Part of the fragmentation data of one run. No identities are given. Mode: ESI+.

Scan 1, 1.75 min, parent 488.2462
x=120.0545, rel=44; x=136.0512, rel=43; x=158.0744, rel=100; x=188.0514, rel=29; x=214.0689, rel=47; x=217.1165, rel=46; x=231.0969, rel=77; x=244.1137, rel=84; x=245.1142, rel=34; x=341.1726, rel=55

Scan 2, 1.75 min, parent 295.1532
x=84.0504, rel=5; x=91.0245, rel=18; x=98.9469, rel=6; x=100.0466, rel=9; x=119.0228, rel=20; x=120.0546, rel=10; x=136.0513, rel=100; x=137.0530, rel=6; x=164.0712, rel=14; x=231.0971, rel=5

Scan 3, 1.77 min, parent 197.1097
x=70.0318, rel=45; x=72.0479, rel=14; x=98.0311, rel=23; x=100.0470, rel=11; x=124.0863, rel=48; x=141.1145, rel=13; x=153.0434, rel=21; x=154.0511, rel=100; x=169.1124, rel=28; x=197.1096, rel=32

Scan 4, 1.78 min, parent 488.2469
x=120.0546, rel=53; x=129.0768, rel=27; x=136.0512, rel=44; x=147.0527, rel=32; x=158.0744, rel=45; x=217.1162, rel=50; x=231.0974, rel=43; x=244.1138, rel=100; x=245.1152, rel=42; x=341.1721, rel=73

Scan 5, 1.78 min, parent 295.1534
x=86.0660, rel=6; x=91.0241, rel=22; x=98.9462, rel=6; x=100.0469, rel=9; x=119.0228, rel=19; x=120.0539, rel=9; x=136.0511, rel=100; x=137.0542, rel=10; x=164.0712, rel=19; x=231.0974, rel=10

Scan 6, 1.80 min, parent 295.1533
x=84.0495, rel=5; x=91.0242, rel=19; x=98.9467, rel=5; x=100.0470, rel=8; x=119.0228, rel=18; x=120.0542, rel=9; x=136.0511, rel=100; x=137.0536, rel=8; x=164.0722, rel=17; x=231.0972, rel=12

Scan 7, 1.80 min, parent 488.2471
x=70.0321, rel=26; x=120.0543, rel=52; x=136.0515, rel=43; x=147.0542, rel=28; x=158.0735, rel=36; x=217.1161, rel=46; x=231.0964, rel=31; x=244.1142, rel=100; x=245.1150, rel=36; x=341.1723, rel=67

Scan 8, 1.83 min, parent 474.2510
x=127.0615, rel=55; x=129.0765, rel=71; x=130.0399, rel=50; x=155.0586, rel=60; x=187.0881, rel=62; x=197.1096, rel=54; x=201.1042, rel=100; x=212.0754, rel=66; x=229.1022, rel=87; x=261.1115, rel=49

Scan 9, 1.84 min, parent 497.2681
x=70.0319, rel=37; x=127.0608, rel=52; x=129.0769, rel=33; x=155.0585, rel=100; x=169.1122, rel=26; x=183.1297, rel=23; x=197.1096, rel=24; x=230.0971, rel=73; x=244.1139, rel=23; x=497.2671, rel=26

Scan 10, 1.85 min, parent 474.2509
x=110.0438, rel=37; x=127.0615, rel=49; x=129.0769, rel=65; x=155.0587, rel=47; x=187.0883, rel=51; x=197.1099, rel=46; x=201.1052, rel=87; x=212.0747, rel=38; x=229.1024, rel=100; x=261.1092, rel=42

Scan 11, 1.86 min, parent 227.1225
x=86.0292, rel=38; x=125.0448, rel=81; x=130.0407, rel=35; x=143.0494, rel=95; x=156.0582, rel=25; x=158.0745, rel=100; x=168.0600, rel=52; x=170.0475, rel=35; x=181.0770, rel=50; x=227.1224, rel=49

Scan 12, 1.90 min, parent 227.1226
x=86.0293, rel=42; x=114.0276, rel=22; x=114.0642, rel=22; x=125.0450, rel=100; x=136.0879, rel=33; x=153.0797, rel=26; x=158.0734, rel=20; x=170.0472, rel=21; x=181.0769, rel=46; x=227.1225, rel=62

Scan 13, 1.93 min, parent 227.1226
x=86.0291, rel=67; x=114.0280, rel=33; x=114.0641, rel=35; x=125.0452, rel=100; x=136.0876, rel=48; x=153.0799, rel=28; x=170.0477, rel=43; x=181.0767, rel=48; x=199.1253, rel=29; x=227.1223, rel=93

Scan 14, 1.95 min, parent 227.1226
x=86.0291, rel=81; x=114.0278, rel=38; x=114.0644, rel=36; x=125.0452, rel=65; x=136.0874, rel=46; x=153.0797, rel=19; x=170.0474, rel=40; x=181.0770, rel=31; x=199.1255, rel=31; x=227.1227, rel=100

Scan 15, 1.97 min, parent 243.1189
x=70.0314, rel=23; x=84.0130, rel=100; x=86.0659, rel=64; x=98.9469, rel=23; x=120.0547, rel=48; x=129.0406, rel=23; x=130.0408, rel=48; x=154.0524, rel=20; x=197.1077, rel=26; x=241.0822, rel=19

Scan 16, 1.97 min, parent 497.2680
x=70.0317, rel=29; x=127.0609, rel=70; x=129.0760, rel=28; x=130.0392, rel=32; x=155.0590, rel=83; x=169.1127, rel=24; x=212.1225, rel=23; x=227.1228, rel=25; x=230.0978, rel=100; x=244.1156, rel=24

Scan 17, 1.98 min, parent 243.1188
x=70.0314, rel=21; x=84.0134, rel=100; x=86.0658, rel=85; x=98.9465, rel=18; x=116.9591, rel=16; x=120.0547, rel=51; x=130.0394, rel=29; x=154.0496, rel=22; x=181.0764, rel=22; x=197.1090, rel=41

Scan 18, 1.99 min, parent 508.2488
x=70.0320, rel=20; x=110.0435, rel=100; x=129.0763, rel=21; x=136.0513, rel=20; x=155.0592, rel=31; x=171.0557, rel=26; x=226.1023, rel=19; x=227.0977, rel=50; x=391.2033, rel=30; x=508.2491, rel=35

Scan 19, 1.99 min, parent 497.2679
x=70.0319, rel=29; x=115.0599, rel=27; x=127.0607, rel=56; x=129.0768, rel=40; x=136.0515, rel=21; x=155.0589, rel=100; x=171.0560, rel=21; x=212.1223, rel=31; x=230.0975, rel=88; x=244.1132, rel=27

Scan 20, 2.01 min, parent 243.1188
x=70.0322, rel=17; x=84.0131, rel=100; x=86.0652, rel=66; x=98.9461, rel=19; x=120.0546, rel=52; x=130.0396, rel=25; x=154.0510, rel=15; x=181.0778, rel=19; x=197.1093, rel=29; x=241.0834, rel=15

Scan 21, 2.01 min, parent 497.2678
x=70.0321, rel=27; x=127.0615, rel=58; x=129.0769, rel=33; x=136.0516, rel=19; x=155.0590, rel=100; x=169.1130, rel=25; x=171.0555, rel=24; x=212.1231, rel=30; x=226.1024, rel=22; x=230.0971, rel=85

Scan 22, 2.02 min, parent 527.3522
x=127.0609, rel=59; x=129.0768, rel=58; x=155.0593, rel=64; x=169.1127, rel=100; x=171.0546, rel=34; x=197.1099, rel=70; x=268.1512, rel=36; x=307.2019, rel=34; x=399.2513, rel=35; x=527.3524, rel=63

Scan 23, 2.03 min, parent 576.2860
x=86.0287, rel=19; x=127.0613, rel=21; x=129.0771, rel=37; x=155.0598, rel=21; x=171.0556, rel=39; x=189.0675, rel=74; x=217.0651, rel=100; x=240.1187, rel=18; x=316.1390, rel=38; x=405.2052, rel=18

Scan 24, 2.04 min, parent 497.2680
x=70.0324, rel=25; x=115.0599, rel=23; x=127.0612, rel=58; x=129.0767, rel=30; x=155.0590, rel=100; x=171.0553, rel=24; x=189.0674, rel=22; x=212.1216, rel=30; x=230.0976, rel=93; x=497.2708, rel=20

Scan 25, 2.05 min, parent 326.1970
x=70.0316, rel=50; x=84.0495, rel=25; x=107.0213, rel=54; x=110.0435, rel=36; x=116.0441, rel=41; x=119.0223, rel=19; x=120.0544, rel=39; x=129.0777, rel=26; x=136.0510, rel=100; x=183.1292, rel=73

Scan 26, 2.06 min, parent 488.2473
x=70.0318, rel=34; x=120.0545, rel=57; x=129.0772, rel=18; x=147.0529, rel=40; x=183.1288, rel=19; x=217.1158, rel=45; x=244.1142, rel=100; x=245.1141, rel=36; x=341.1722, rel=74; x=342.1762, rel=24

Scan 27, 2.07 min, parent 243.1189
x=70.0320, rel=16; x=84.0133, rel=100; x=86.0657, rel=80; x=98.9464, rel=21; x=103.0250, rel=17; x=120.0536, rel=56; x=130.0378, rel=25; x=154.0497, rel=22; x=197.1086, rel=47; x=241.0797, rel=16

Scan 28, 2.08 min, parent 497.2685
x=70.0316, rel=29; x=115.0599, rel=22; x=127.0608, rel=57; x=129.0776, rel=26; x=155.0591, rel=100; x=171.0550, rel=23; x=212.1216, rel=25; x=213.0693, rel=23; x=226.1024, rel=19; x=230.0975, rel=92

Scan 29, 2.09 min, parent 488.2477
x=70.0318, rel=37; x=120.0542, rel=63; x=129.0768, rel=17; x=147.0534, rel=53; x=183.1294, rel=26; x=217.1160, rel=46; x=244.1142, rel=100; x=245.1151, rel=36; x=341.1721, rel=67; x=342.1754, rel=29

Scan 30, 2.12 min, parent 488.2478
x=70.0318, rel=30; x=120.0542, rel=49; x=130.0248, rel=16; x=147.0532, rel=50; x=183.1290, rel=34; x=217.1163, rel=44; x=244.1143, rel=100; x=245.1153, rel=35; x=341.1724, rel=62; x=342.1746, rel=26

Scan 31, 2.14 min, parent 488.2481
x=70.0320, rel=32; x=120.0544, rel=51; x=130.0249, rel=17; x=147.0530, rel=59; x=183.1294, rel=43; x=217.1164, rel=43; x=244.1143, rel=100; x=245.1148, rel=33; x=341.1721, rel=62; x=342.1752, rel=34

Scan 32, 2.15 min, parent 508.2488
x=86.0656, rel=14; x=110.0437, rel=100; x=127.0611, rel=14; x=129.0773, rel=14; x=155.0591, rel=17; x=171.0552, rel=14; x=227.0977, rel=50; x=391.2018, rel=27; x=419.1960, rel=18; x=508.2466, rel=44

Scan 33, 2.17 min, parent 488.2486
x=70.0319, rel=37; x=120.0545, rel=54; x=130.0250, rel=24; x=147.0531, rel=69; x=183.1295, rel=51; x=217.1163, rel=39; x=244.1144, rel=100; x=245.1152, rel=35; x=341.1724, rel=64; x=342.1752, rel=38

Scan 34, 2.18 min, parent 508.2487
x=70.0318, rel=18; x=110.0437, rel=100; x=129.0767, rel=25; x=155.0590, rel=26; x=171.0554, rel=17; x=227.0974, rel=54; x=310.1649, rel=16; x=391.2009, rel=34; x=419.1960, rel=18; x=508.2480, rel=42

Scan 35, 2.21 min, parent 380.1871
x=70.0320, rel=24; x=110.0438, rel=18; x=129.0771, rel=30; x=130.0247, rel=60; x=147.0531, rel=38; x=183.1295, rel=19; x=255.0947, rel=19; x=272.1219, rel=100; x=315.1662, rel=53; x=375.1740, rel=39

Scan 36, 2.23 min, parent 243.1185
x=70.0321, rel=16; x=84.0133, rel=100; x=86.0657, rel=62; x=110.0428, rel=7; x=120.0541, rel=25; x=129.0407, rel=7; x=130.0252, rel=8; x=141.0778, rel=7; x=169.1119, rel=10; x=197.1096, rel=23

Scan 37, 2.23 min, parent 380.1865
x=70.0317, rel=25; x=110.0434, rel=15; x=129.0772, rel=31; x=130.0249, rel=56; x=147.0530, rel=36; x=183.1296, rel=14; x=255.0936, rel=19; x=272.1218, rel=100; x=315.1664, rel=56; x=375.1730, rel=39

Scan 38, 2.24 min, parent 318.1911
x=70.0321, rel=5; x=72.0478, rel=11; x=84.0496, rel=5; x=86.0659, rel=6; x=110.0439, rel=5; x=114.0644, rel=17; x=120.0540, rel=4; x=129.0768, rel=6; x=159.0905, rel=100; x=160.0945, rel=5

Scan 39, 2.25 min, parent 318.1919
x=70.0315, rel=5; x=72.0480, rel=16; x=84.0495, rel=5; x=86.0655, rel=5; x=87.0245, rel=5; x=110.0435, rel=5; x=114.0642, rel=20; x=129.0766, rel=5; x=159.0908, rel=100; x=160.0937, rel=6

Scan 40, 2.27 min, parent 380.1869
x=70.0320, rel=20; x=84.0132, rel=16; x=129.0765, rel=28; x=130.0248, rel=53; x=147.0530, rel=32; x=183.1293, rel=17; x=255.0942, rel=17; x=272.1218, rel=100; x=315.1664, rel=50; x=375.1725, rel=34

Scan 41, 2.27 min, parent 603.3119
x=129.0769, rel=11; x=136.0514, rel=9; x=147.0533, rel=18; x=169.1123, rel=15; x=171.0556, rel=9; x=197.1099, rel=21; x=244.1141, rel=100; x=245.1172, rel=16; x=407.1860, rel=9; x=603.3123, rel=20

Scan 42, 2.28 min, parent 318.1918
x=70.0319, rel=5; x=72.0480, rel=13; x=84.0497, rel=5; x=86.0657, rel=8; x=110.0440, rel=6; x=114.0644, rel=17; x=120.0541, rel=5; x=129.0774, rel=6; x=159.0907, rel=100; x=160.0935, rel=5

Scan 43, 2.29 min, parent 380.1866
x=70.0318, rel=19; x=129.0771, rel=18; x=130.0247, rel=61; x=147.0531, rel=35; x=183.1293, rel=15; x=255.0943, rel=20; x=272.1221, rel=100; x=273.1253, rel=16; x=315.1671, rel=61; x=375.1731, rel=42

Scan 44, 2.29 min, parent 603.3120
x=70.0319, rel=7; x=129.0766, rel=7; x=136.0511, rel=10; x=147.0532, rel=16; x=169.1123, rel=14; x=197.1099, rel=19; x=244.1142, rel=100; x=245.1172, rel=15; x=407.1867, rel=9; x=603.3125, rel=21

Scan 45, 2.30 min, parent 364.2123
x=84.0498, rel=34; x=86.0654, rel=20; x=110.0439, rel=16; x=120.0544, rel=16; x=129.0770, rel=100; x=130.0250, rel=15; x=141.0787, rel=31; x=148.0374, rel=18; x=155.0587, rel=16; x=211.0902, rel=22

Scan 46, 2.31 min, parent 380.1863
x=70.0320, rel=15; x=84.0132, rel=13; x=130.0248, rel=56; x=147.0530, rel=32; x=183.1291, rel=12; x=255.0946, rel=17; x=272.1223, rel=100; x=273.1252, rel=13; x=315.1668, rel=51; x=375.1732, rel=37

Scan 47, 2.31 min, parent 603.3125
x=70.0320, rel=7; x=136.0509, rel=10; x=147.0532, rel=17; x=169.1121, rel=14; x=197.1101, rel=20; x=233.1127, rel=7; x=244.1142, rel=100; x=245.1173, rel=15; x=407.1857, rel=9; x=603.3118, rel=19

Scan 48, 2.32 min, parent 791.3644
x=129.0773, rel=48; x=299.1596, rel=27; x=400.2129, rel=24; x=483.2516, rel=28; x=501.2619, rel=22; x=614.2965, rel=36; x=632.3066, rel=51; x=676.2980, rel=45; x=747.3722, rel=22; x=791.3644, rel=100

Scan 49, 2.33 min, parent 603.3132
x=70.0319, rel=9; x=136.0515, rel=10; x=147.0532, rel=19; x=169.1123, rel=14; x=197.1098, rel=19; x=233.1130, rel=7; x=244.1142, rel=100; x=245.1172, rel=15; x=407.1857, rel=9; x=603.3124, rel=18

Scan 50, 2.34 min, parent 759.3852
x=155.0590, rel=6; x=171.0557, rel=7; x=244.1139, rel=4; x=255.0944, rel=7; x=272.1222, rel=8; x=357.2041, rel=5; x=570.2672, rel=5; x=631.3258, rel=4; x=742.3572, rel=12; x=759.3837, rel=100

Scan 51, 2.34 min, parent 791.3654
x=129.0770, rel=52; x=299.1602, rel=26; x=400.2115, rel=25; x=483.2506, rel=24; x=501.2625, rel=27; x=614.2968, rel=34; x=632.3058, rel=48; x=676.2991, rel=44; x=747.3721, rel=24; x=791.3636, rel=100

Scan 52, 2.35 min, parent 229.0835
x=70.0316, rel=5; x=115.0273, rel=7; x=125.0453, rel=48; x=144.0567, rel=5; x=153.0797, rel=10; x=181.0771, rel=100; x=182.0750, rel=6; x=183.0719, rel=98; x=184.0751, rel=9; x=229.0805, rel=6

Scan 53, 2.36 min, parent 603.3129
x=70.0319, rel=7; x=136.0513, rel=10; x=147.0532, rel=18; x=169.1125, rel=14; x=197.1098, rel=19; x=233.1129, rel=7; x=244.1141, rel=100; x=245.1173, rel=15; x=407.1862, rel=9; x=603.3124, rel=19

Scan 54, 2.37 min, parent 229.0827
x=115.0273, rel=7; x=125.0453, rel=25; x=142.0411, rel=5; x=144.0569, rel=3; x=153.0796, rel=6; x=181.0769, rel=56; x=182.0665, rel=5; x=183.0717, rel=100; x=184.0747, rel=8; x=229.0807, rel=5

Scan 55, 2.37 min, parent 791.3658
x=129.0772, rel=54; x=171.0551, rel=29; x=299.1592, rel=32; x=400.2127, rel=27; x=483.2517, rel=33; x=501.2629, rel=29; x=614.2958, rel=35; x=632.3073, rel=55; x=676.2974, rel=45; x=791.3621, rel=100

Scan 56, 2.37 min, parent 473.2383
x=70.0318, rel=30; x=127.0612, rel=25; x=129.0770, rel=31; x=147.0533, rel=62; x=155.0593, rel=26; x=183.1292, rel=100; x=211.1268, rel=84; x=260.1465, rel=30; x=357.2051, rel=66; x=470.2927, rel=50

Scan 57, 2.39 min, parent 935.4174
x=203.0847, rel=31; x=269.1111, rel=28; x=284.1122, rel=30; x=287.1230, rel=29; x=486.2155, rel=100; x=487.2187, rel=23; x=649.2828, rel=16; x=733.3177, rel=55; x=734.3198, rel=23; x=935.4150, rel=43

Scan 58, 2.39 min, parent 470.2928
x=70.0317, rel=25; x=86.0656, rel=22; x=129.0769, rel=21; x=130.0248, rel=21; x=147.0530, rel=61; x=183.1296, rel=100; x=211.1264, rel=57; x=260.1466, rel=27; x=357.2044, rel=42; x=470.2934, rel=17

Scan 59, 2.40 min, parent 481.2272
x=70.0320, rel=21; x=86.0657, rel=40; x=127.0610, rel=27; x=129.0771, rel=42; x=136.0514, rel=87; x=155.0591, rel=23; x=171.0554, rel=30; x=193.0782, rel=100; x=221.0754, rel=21; x=261.1309, rel=25

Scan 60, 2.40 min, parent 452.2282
x=70.0320, rel=37; x=86.0658, rel=33; x=129.0770, rel=97; x=133.0360, rel=100; x=143.0942, rel=41; x=155.0592, rel=36; x=189.0677, rel=30; x=240.1190, rel=30; x=245.0807, rel=88; x=279.1214, rel=49

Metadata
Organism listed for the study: Skin microbe isolates
MS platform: impact HD
Sample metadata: medium: TSB; material: culture extract of skin isolate; extract: SPE HLB, 100% MeOH elution; setting: human skin isolate
Data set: Human Skin Microbiome Isolates
